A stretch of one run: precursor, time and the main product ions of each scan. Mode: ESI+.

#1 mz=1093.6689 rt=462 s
[1093.6638, 100%] | [933.5576, 33%] | [1091.6545, 22%] | [667.6494, 18%] | [666.6351, 17%] | [934.5565, 16%] | [753.4590, 16%] | [773.4353, 14%] | [1091.7356, 14%] | [589.3321, 13%]

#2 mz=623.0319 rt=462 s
[623.0320, 100%] | [540.0054, 92%] | [477.9909, 36%] | [558.0136, 32%] | [393.9698, 21%] | [475.9929, 19%] | [455.9872, 17%] | [415.9713, 13%] | [413.9773, 12%] | [541.0075, 10%]

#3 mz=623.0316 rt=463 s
[540.0055, 100%] | [623.0319, 90%] | [477.9894, 35%] | [558.0162, 29%] | [475.9916, 23%] | [455.9865, 22%] | [393.9678, 21%] | [413.9760, 14%] | [415.9707, 12%] | [541.0077, 11%]

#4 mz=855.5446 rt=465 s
[855.5469, 100%] | [483.2900, 40%] | [395.2379, 30%] | [581.3602, 24%] | [297.1663, 17%] | [669.4191, 15%] | [582.3701, 9%] | [484.2975, 7%] | [209.1146, 6%] | [767.4927, 5%]

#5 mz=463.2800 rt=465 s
[463.2793, 100%] | [149.0636, 56%] | [355.2235, 53%] | [151.0809, 36%] | [163.0793, 15%] | [177.0906, 14%] | [356.2203, 13%] | [460.4105, 12%] | [131.0515, 12%] | [152.0831, 10%]

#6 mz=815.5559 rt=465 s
[184.0737, 100%] | [127.1155, 35%] | [169.1245, 23%] | [133.1036, 17%] | [109.1068, 14%] | [187.1328, 14%] | [151.1147, 11%] | [152.1171, 8%] | [123.1199, 6%] | [250.1759, 4%]

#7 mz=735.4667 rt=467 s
[475.2625, 100%] | [563.3579, 38%] | [368.2564, 37%] | [476.2726, 30%] | [184.0768, 29%] | [223.1332, 29%] | [269.1847, 29%] | [391.2468, 26%] | [463.2644, 23%] | [433.2579, 22%]

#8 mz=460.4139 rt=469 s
[149.0628, 100%] | [163.0791, 73%] | [151.0786, 73%] | [460.4135, 41%] | [177.0934, 40%] | [159.0844, 35%] | [443.3885, 26%] | [131.0546, 20%] | [164.0801, 18%] | [191.1076, 16%]

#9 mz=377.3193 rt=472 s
[157.1046, 100%] | [377.3188, 46%] | [159.1192, 22%] | [158.1093, 12%] | [142.0800, 8%] | [155.0876, 6%] | [211.1483, 6%] | [171.1189, 6%] | [183.1190, 4%] | [197.1338, 4%]

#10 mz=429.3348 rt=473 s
[173.0988, 100%] | [191.1086, 86%] | [175.1123, 84%] | [147.1201, 53%] | [149.1355, 53%] | [159.1196, 51%] | [161.0994, 51%] | [149.0989, 49%] | [161.1353, 48%] | [145.1040, 48%]

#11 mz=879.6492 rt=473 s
[451.3163, 100%] | [452.3192, 26%] | [449.2974, 16%] | [450.3014, 8%] | [377.3156, 7%] | [184.0750, 6%] | [469.3265, 6%] | [453.3123, 4%]

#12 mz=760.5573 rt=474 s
[272.2575, 100%] | [138.0943, 95%] | [184.0751, 82%] | [290.2467, 54%] | [274.2538, 48%] | [308.2591, 47%] | [257.2271, 43%] | [273.2191, 35%] | [275.2377, 31%] | [126.0941, 28%]

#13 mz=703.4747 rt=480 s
[615.3867, 100%] | [463.2661, 73%] | [335.2189, 64%] | [597.3749, 61%] | [527.2993, 61%] | [223.1311, 55%] | [502.3627, 55%] | [445.2545, 47%] | [211.0598, 45%] | [247.1301, 42%]

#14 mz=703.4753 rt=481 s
[487.2633, 100%] | [463.2646, 53%] | [615.3864, 39%] | [446.2608, 32%] | [488.2702, 30%] | [575.3557, 28%] | [557.3396, 27%] | [335.2176, 25%] | [223.1320, 22%] | [502.3615, 21%]

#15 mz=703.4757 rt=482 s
[487.2660, 100%] | [575.3555, 63%] | [463.2649, 44%] | [557.3411, 39%] | [207.1014, 31%] | [263.1238, 29%] | [407.2404, 28%] | [335.1459, 28%] | [391.2457, 27%] | [335.2194, 27%]

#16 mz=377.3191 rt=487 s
[157.1039, 100%] | [377.3189, 57%] | [159.1193, 48%] | [158.1073, 14%] | [149.1361, 11%] | [171.1191, 10%] | [197.1334, 9%] | [142.0799, 9%] | [211.1498, 7%] | [253.1961, 7%]

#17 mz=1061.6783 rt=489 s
[1061.6752, 100%] | [973.5887, 62%] | [974.5917, 37%] | [333.2026, 16%] | [843.5576, 15%] | [813.4769, 14%] | [755.4730, 13%] | [643.3757, 12%] | [741.4534, 11%] | [629.3674, 11%]

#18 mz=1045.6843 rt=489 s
[1045.6831, 100%] | [957.6122, 59%] | [958.5966, 37%] | [885.5787, 24%] | [333.2048, 23%] | [827.5599, 20%] | [959.5998, 17%] | [797.4862, 16%] | [335.2166, 16%] | [587.3552, 16%]

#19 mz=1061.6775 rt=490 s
[1061.6770, 100%] | [973.5857, 68%] | [974.5898, 48%] | [813.4769, 23%] | [901.5684, 22%] | [629.3683, 17%] | [741.4558, 14%] | [333.1995, 14%] | [755.4709, 13%] | [975.5936, 13%]

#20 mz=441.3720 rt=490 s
[441.3681, 100%] | [287.2378, 24%] | [149.0991, 18%] | [121.1039, 12%] | [189.1643, 11%] | [423.3609, 10%] | [233.1944, 10%] | [187.1510, 8%] | [191.1839, 8%] | [215.1834, 8%]

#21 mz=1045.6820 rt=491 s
[1045.6873, 100%] | [957.5821, 43%] | [958.6057, 28%] | [333.2056, 23%] | [867.5690, 20%] | [885.5590, 19%] | [797.4849, 18%] | [629.3663, 18%] | [1043.6558, 18%] | [959.6050, 18%]

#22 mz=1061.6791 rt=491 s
[1061.6781, 100%] | [973.5929, 43%] | [974.5919, 28%] | [755.4753, 24%] | [901.5690, 20%] | [813.4778, 19%] | [589.3372, 18%] | [741.4555, 18%] | [603.3508, 17%] | [629.3676, 16%]

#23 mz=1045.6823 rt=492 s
[1045.6836, 100%] | [957.5911, 33%] | [958.5983, 24%] | [431.2433, 19%] | [885.5663, 18%] | [883.5870, 14%] | [959.6000, 14%] | [797.4839, 14%] | [333.2040, 13%] | [571.3650, 12%]

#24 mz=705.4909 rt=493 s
[617.4021, 100%] | [487.2658, 98%] | [463.2651, 93%] | [223.1313, 53%] | [575.3541, 47%] | [211.0592, 41%] | [618.4031, 35%] | [335.2192, 34%] | [488.2702, 33%] | [464.2690, 27%]

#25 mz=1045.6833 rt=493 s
[1045.6825, 100%] | [957.5921, 49%] | [958.5975, 31%] | [885.5708, 23%] | [797.4787, 14%] | [886.5727, 12%] | [755.4715, 10%] | [899.5903, 9%] | [867.5604, 9%] | [333.2051, 9%]

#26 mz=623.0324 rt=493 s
[623.0314, 100%] | [540.0062, 92%] | [477.9876, 36%] | [558.0164, 34%] | [393.9705, 22%] | [475.9937, 20%] | [455.9844, 17%] | [463.3372, 15%] | [415.9725, 13%] | [331.9539, 11%]

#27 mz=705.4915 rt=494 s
[487.2635, 100%] | [575.3538, 68%] | [463.2662, 41%] | [617.4024, 38%] | [423.2340, 35%] | [263.1249, 35%] | [557.3434, 33%] | [207.1016, 30%] | [577.3683, 26%] | [435.2343, 24%]

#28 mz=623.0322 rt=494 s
[623.0314, 100%] | [540.0053, 94%] | [477.9878, 37%] | [558.0155, 33%] | [475.9928, 23%] | [455.9869, 21%] | [463.3379, 19%] | [393.9676, 18%] | [415.9714, 14%] | [413.9757, 13%]

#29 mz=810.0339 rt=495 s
[453.3088, 100%] | [368.2533, 97%] | [184.0748, 49%] | [269.1857, 45%] | [454.3094, 29%] | [340.2609, 24%] | [201.0391, 20%] | [212.1656, 19%] | [313.1259, 17%] | [609.3900, 17%]

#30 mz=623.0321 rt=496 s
[623.0311, 100%] | [540.0061, 90%] | [477.9892, 41%] | [558.0174, 31%] | [475.9920, 22%] | [393.9707, 18%] | [455.9850, 16%] | [413.9762, 11%] | [331.9537, 11%] | [415.9725, 11%]

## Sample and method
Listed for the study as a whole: Trachymyrmex septentrionalis, Trichoderma sp. JKS1884
Mass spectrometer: maXis
Study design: Fungus gardens of the fungus-growing ant Trachymyrmex septentrionalis were treated with Trichoderma sp. JKS1884 or PBS control or left untreated (dry), with or without ants. Fungus garden and ant extracts were sampled at day 0, 2 and 4 to follow metabolite changes during colonization.
Extract: dichloromethane:methanol 2:1
Treatment: PBS control
Material: ants
Time: day 4
Study: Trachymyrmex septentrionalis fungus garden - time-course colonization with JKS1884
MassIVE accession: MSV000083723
